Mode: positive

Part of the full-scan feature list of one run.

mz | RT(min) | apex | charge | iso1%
255.003 | 0.05 | 4.4e3 | - | -
291.964 | 0.07 | 4.0e3 | - | -
230.893 | 0.07 | 4.2e3 | - | -
231.910 | 0.08 | 4.6e3 | - | -
275.987 | 0.10 | 3.7e3 | - | -
357.083 | 0.11 | 4.3e3 | - | -
316.055 | 0.15 | 4.8e3 | - | -
230.893 | 0.18 | 3.9e3 | - | -
357.078 | 0.18 | 3.9e3 | - | -
308.957 | 0.21 | 3.8e3 | - | -
274.968 | 0.24 | 5.6e3 | - | -
291.968 | 0.24 | 4.0e3 | - | -
230.893 | 0.26 | 4.5e3 | - | -
139.988 | 0.26 | 1.9e4 | - | -
98.962 | 0.26 | 4.7e3 | - | -
230.889 | 0.26 | 4.4e3 | - | -
271.920 | 0.27 | 5.2e3 | - | -
295.123 | 0.27 | 9.6e3 | - | -
297.119 | 0.27 | 6.2e3 | - | -
259.143 | 0.27 | 4.6e3 | - | -
313.169 | 0.28 | 6.3e3 | 3 | 44
305.149 | 0.28 | 5.9e3 | - | -
289.491 | 0.29 | 5.2e3 | - | -
112.113 | 0.29 | 1.7e4 | 1 | 7
274.968 | 0.30 | 7.7e3 | - | -
369.688 | 0.30 | 6.5e3 | 2 | 43
239.969 | 0.30 | 1.5e4 | - | -
302.039 | 0.30 | 1.3e4 | - | -
303.037 | 0.30 | 1.3e4 | 1 | 17
204.048 | 0.30 | 1.2e4 | - | -
100.548 | 0.30 | 9.1e3 | - | -
202.632 | 0.30 | 8.5e3 | - | -
145.008 | 0.30 | 7.8e3 | - | -
275.987 | 0.30 | 7.0e3 | - | -
186.037 | 0.30 | 6.1e3 | - | -
168.567 | 0.30 | 4.7e3 | - | -
318.029 | 0.30 | 4.4e3 | - | -
126.998 | 0.30 | 4.4e3 | - | -
177.572 | 0.30 | 4.3e3 | - | -
210.136 | 0.30 | 3.8e3 | - | -
168.026 | 0.30 | 3.8e3 | - | -
151.036 | 0.31 | 1.9e4 | - | -
82.014 | 0.31 | 1.9e4 | 1 | 12
262.010 | 0.31 | 1.7e4 | - | -
95.060 | 0.31 | 1.4e4 | - | -
126.102 | 0.31 | 1.3e4 | - | -
124.041 | 0.31 | 1.2e4 | - | -
198.942 | 0.31 | 1.2e4 | - | -
239.139 | 0.31 | 1.1e4 | - | -
125.038 | 0.31 | 9.6e3 | - | -
238.153 | 0.31 | 6.7e3 | - | -
178.120 | 0.31 | 6.6e3 | 2 | 20
341.103 | 0.31 | 6.0e3 | - | -
216.953 | 0.31 | 5.5e3 | - | -
244.168 | 0.31 | 5.2e3 | - | -
323.094 | 0.31 | 5.1e3 | - | -
258.146 | 0.31 | 4.9e3 | - | -
186.634 | 0.31 | 4.0e3 | - | -
109.076 | 0.31 | 1.6e4 | - | -
234.147 | 0.31 | 1.4e4 | - | -
342.102 | 0.31 | 1.2e4 | - | -
261.157 | 0.31 | 7.4e3 | - | -
171.150 | 0.31 | 6.8e3 | - | -
372.265 | 0.31 | 5.5e3 | - | -
222.156 | 0.31 | 5.2e3 | - | -
276.157 | 0.31 | 5.0e3 | - | -
275.172 | 0.31 | 3.9e3 | - | -
291.169 | 0.31 | 3.7e3 | - | -
218.151 | 0.32 | 1.5e4 | - | -
337.174 | 0.32 | 1.0e4 | - | -
248.162 | 0.32 | 7.9e3 | - | -
503.243 | 0.32 | 5.6e3 | - | -
262.146 | 0.32 | 5.1e3 | - | -
243.111 | 0.32 | 4.9e3 | - | -
169.096 | 0.32 | 1.5e4 | - | -
375.141 | 0.32 | 1.1e4 | - | -
488.960 | 0.32 | 7.4e3 | - | -
236.907 | 0.32 | 7.3e3 | - | -
519.215 | 0.32 | 5.2e3 | - | -
494.981 | 0.33 | 1.9e4 | - | -
304.897 | 0.33 | 1.8e4 | - | -
475.078 | 0.33 | 1.7e4 | - | -
361.002 | 0.33 | 1.5e4 | - | -
188.176 | 0.33 | 1.5e4 | - | -
376.975 | 0.33 | 1.4e4 | - | -
189.161 | 0.33 | 1.4e4 | - | -
436.948 | 0.33 | 1.3e4 | - | -
442.967 | 0.33 | 1.2e4 | - | -
679.042 | 0.33 | 1.1e4 | - | -
391.117 | 0.33 | 1.1e4 | - | -
426.992 | 0.33 | 9.3e3 | - | -
200.042 | 0.33 | 8.9e3 | - | -
646.929 | 0.33 | 8.1e3 | - | -
322.870 | 0.33 | 6.9e3 | - | -
456.847 | 0.33 | 6.6e3 | - | -
472.824 | 0.33 | 6.5e3 | - | -
471.135 | 0.33 | 4.8e3 | - | -
540.814 | 0.33 | 4.1e3 | - | -
442.801 | 0.33 | 2.1e4 | - | -
342.864 | 0.33 | 2.0e4 | - | -
